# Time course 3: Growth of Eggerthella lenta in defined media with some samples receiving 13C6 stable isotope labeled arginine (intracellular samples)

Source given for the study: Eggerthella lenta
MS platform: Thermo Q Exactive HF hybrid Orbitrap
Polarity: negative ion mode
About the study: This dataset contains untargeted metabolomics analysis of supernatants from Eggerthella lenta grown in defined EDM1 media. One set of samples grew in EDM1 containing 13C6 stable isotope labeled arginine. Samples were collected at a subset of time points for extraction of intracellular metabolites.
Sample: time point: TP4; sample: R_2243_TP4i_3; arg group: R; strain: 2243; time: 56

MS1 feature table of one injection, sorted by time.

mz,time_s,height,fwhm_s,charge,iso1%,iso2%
190.976,136,3.1e4,26,-,-,-
354.032,136,1.4e4,36,-,-,-
391.872,136,1.3e4,26,-,-,-
275.880,137,2.7e4,35,-,-,-
261.893,137,2.4e4,34,-,-,-
241.831,137,1.4e4,20,-,-,-
156.997,137,1.3e4,11,-,-,-
267.875,138,2.1e4,12,-,-,-
111.041,138,7.1e4,4,-,-,-
114.020,138,1.3e4,92,-,-,-
326.830,138,1.3e4,44,-,-,-
110.998,139,1.1e5,4,1,8,-
130.051,140,1.2e5,60,-,-,-
336.859,140,1.0e5,56,-,-,-
111.015,140,7.7e4,3,-,-,-
91.006,140,3.8e4,10,-,-,-
111.027,140,3.3e4,6,-,-,-
111.013,140,3.0e4,3,-,-,-
174.016,140,2.8e4,6,-,-,-
348.860,140,2.3e4,34,-,-,-
190.939,140,1.7e4,29,-,-,-
186.114,140,1.6e4,30,-,-,-
498.785,140,1.6e4,25,-,-,-
203.093,140,1.6e4,14,-,-,-
118.030,140,1.5e4,6,-,-,-
321.872,140,1.4e4,28,-,-,-
290.854,140,1.3e4,35,-,-,-
187.889,140,1.3e4,33,-,-,-
142.944,140,1.3e4,21,-,-,-
98.939,140,1.2e4,46,-,-,-
169.018,141,1.4e5,6,-,-,-
257.819,141,1.2e5,35,-,-,-
112.017,141,1.0e5,5,-,-,-
256.950,141,7.8e4,6,-,-,-
297.954,141,7.8e4,6,1,21,-
225.897,141,3.9e4,27,-,-,-
215.005,141,3.6e4,10,-,-,-
208.919,141,3.0e4,6,-,-,-
172.868,141,2.9e4,32,-,-,-
231.870,141,2.1e4,19,-,-,-
231.999,141,2.1e4,19,-,-,-
260.946,141,1.9e4,6,-,-,-
110.691,141,1.5e4,4,-,-,-
174.956,141,1.4e4,29,-,-,-
188.888,141,1.4e4,30,-,-,-
277.185,141,1.3e4,14,-,-,-
335.862,141,1.3e4,39,-,-,-
189.940,141,1.2e4,29,-,-,-
173.926,141,1.1e5,127,-,-,-
349.867,141,7.8e4,76,1,24,-
98.949,141,5.5e4,166,-,-,-
258.951,141,5.3e4,5,-,-,-
136.910,141,5.1e4,94,-,-,-
129.936,141,2.8e4,9,-,-,-
452.863,141,2.5e4,4,-,-,-
190.888,141,2.2e4,15,-,-,-
188.075,141,2.1e4,30,-,-,-
179.007,141,1.9e4,6,-,-,-
251.948,141,1.7e4,6,-,-,-
138.907,141,1.7e4,36,-,-,-
324.938,141,1.6e4,5,-,-,-
157.931,141,1.6e4,30,-,-,-
212.945,141,1.5e4,5,-,-,-
248.887,141,1.3e4,33,-,-,-
326.904,141,1.3e4,12,-,-,-
165.001,141,1.3e4,19,-,-,-
168.999,142,3.9e4,9,-,-,-
82.954,142,2.4e4,12,-,-,-
100.946,142,2.4e4,30,-,-,-
210.916,142,1.9e4,7,-,-,-
187.908,142,1.7e4,19,-,-,-
337.862,142,1.5e4,15,-,-,-
150.916,142,1.3e4,30,-,-,-
360.881,143,1.4e4,40,-,-,-
298.943,144,1.7e4,29,-,-,-
334.864,144,1.7e4,23,-,-,-
202.091,144,1.4e4,11,-,-,-
467.803,144,1.3e4,14,-,-,-
255.822,144,1.1e5,35,-,-,-
259.816,144,4.4e4,28,-,-,-
219.846,144,4.2e4,32,-,-,-
267.848,144,3.3e4,31,-,-,-
190.881,144,2.9e4,28,-,-,-
183.033,144,2.3e4,10,-,-,-
231.866,144,1.9e4,29,-,-,-
91.000,144,1.6e4,3,-,-,-
219.087,144,1.5e4,6,-,-,-
212.063,144,1.5e4,19,-,-,-
62.985,144,1.4e4,36,-,-,-
276.018,144,1.2e4,23,-,-,-
90.988,145,4.7e4,13,-,-,-
187.814,145,1.7e4,29,-,-,-
263.890,145,1.6e4,37,-,-,-
190.918,145,1.6e4,4,-,-,-
340.855,145,1.6e4,29,-,-,-
281.949,145,1.4e4,15,-,-,-
184.890,145,1.3e4,27,-,-,-
274.986,146,2.5e4,11,-,-,-
212.129,146,2.1e4,8,-,-,-
214.823,146,2.0e4,29,-,-,-
100.953,146,2.0e4,35,-,-,-
231.994,146,1.9e4,8,-,-,-
172.007,146,1.5e4,13,-,-,-
197.043,146,1.4e4,7,-,-,-
210.867,146,1.4e4,19,-,-,-
308.967,146,1.3e4,10,-,-,-
206.082,147,4.4e4,7,-,-,-
103.920,147,2.8e4,9,-,-,-
187.061,147,1.5e4,4,-,-,-
187.910,147,1.3e4,8,-,-,-
387.843,147,1.3e4,18,-,-,-
128.018,147,4.9e4,7,-,-,-
147.066,147,2.4e4,4,-,-,-
263.920,147,1.2e4,27,-,-,-
364.874,148,1.4e4,27,-,-,-
149.028,150,1.1e5,23,1,8,-
116.072,150,8.8e4,16,-,-,-
221.843,150,3.0e4,28,-,-,-
388.842,150,2.3e4,94,-,-,-
146.972,150,2.1e4,19,-,-,-
145.862,150,1.3e4,44,-,-,-
246.928,150,1.2e4,25,-,-,-
265.851,151,4.8e4,46,-,-,-
315.834,151,4.0e4,30,-,-,-
103.040,151,3.7e4,23,-,-,-
342.088,151,3.0e4,7,-,-,-
103.920,151,3.0e4,20,-,-,-
317.830,151,2.7e4,28,-,-,-
190.918,151,1.6e4,4,-,-,-
125.036,151,1.3e4,18,-,-,-
136.895,151,1.3e4,32,-,-,-
112.040,151,1.3e4,10,-,-,-
229.874,152,2.3e4,29,-,-,-
192.911,152,1.4e4,24,-,-,-
231.918,152,1.3e4,3,-,-,-
253.093,152,7.8e4,7,-,-,-
91.000,152,1.8e4,8,-,-,-
112.981,152,1.5e4,12,-,-,-
190.878,153,2.5e4,8,-,-,-
135.011,154,9.4e4,5,-,-,-
355.076,154,4.0e4,7,-,-,-
190.975,154,2.2e4,7,-,-,-
214.820,154,1.7e4,10,-,-,-
408.824,154,1.7e4,19,-,-,-
214.936,154,1.3e4,8,-,-,-
227.895,154,1.3e4,24,-,-,-
92.920,154,1.3e4,36,-,-,-
241.083,155,1.4e5,7,1,12,-
277.060,155,7.1e4,7,1,14,28
339.839,155,4.5e4,129,-,-,-
177.903,155,1.3e4,20,-,-,-
278.151,155,2.7e4,9,-,-,-
134.014,155,2.3e4,8,-,-,-
348.086,158,1.9e4,6,-,-,-
190.917,158,1.5e4,5,-,-,-
104.021,158,5.2e4,4,-,-,-
132.016,158,4.0e4,4,-,-,-
221.903,158,2.8e4,117,-,-,-
133.012,159,1.0e5,4,-,-,-
230.960,160,1.5e4,7,-,-,-
112.991,160,1.3e4,5,-,-,-
484.791,160,1.3e4,19,-,-,-
131.035,161,1.9e5,10,1,6,-
245.093,161,4.9e4,7,-,-,-
112.988,161,3.7e4,11,-,-,-
190.938,161,1.3e4,7,-,-,-
100.934,162,1.6e5,31,-,-,-
155.002,162,1.3e5,8,-,-,-
134.014,162,6.5e4,6,-,-,-
90.988,162,5.4e4,18,-,-,-
96.960,162,5.0e4,46,-,-,-
115.015,162,4.6e4,6,-,-,-
112.963,162,3.8e4,15,-,-,-
146.941,162,2.3e4,13,-,-,-
192.933,162,1.8e4,35,-,-,-
191.073,162,2.9e4,4,-,-,-
145.031,162,2.9e4,5,-,-,-
189.039,162,1.4e4,6,-,-,-
233.046,162,1.3e4,5,-,-,-
132.016,163,7.7e4,4,-,-,-
117.000,164,2.5e4,9,-,-,-
168.013,164,2.2e4,23,-,-,-
187.910,164,1.3e4,17,-,-,-
91.020,165,5.3e4,6,-,-,-
61.997,165,5.1e4,10,-,-,-
113.008,165,3.4e4,8,-,-,-
219.010,165,1.9e4,19,-,-,-
384.845,166,1.5e4,32,-,-,-
212.063,166,1.5e4,30,-,-,-
131.019,166,1.3e4,7,-,-,-
88.009,167,8.1e4,29,-,-,-
106.017,167,1.7e4,24,-,-,-
194.031,167,1.4e4,18,-,-,-
174.024,167,1.3e4,13,-,-,-
207.051,167,1.3e4,39,-,-,-
150.002,167,1.2e4,26,-,-,-
104.021,167,2.0e5,10,-,-,-
132.016,167,1.3e5,17,-,-,-
151.023,167,5.3e4,17,-,-,-
177.019,167,3.8e4,11,-,-,-
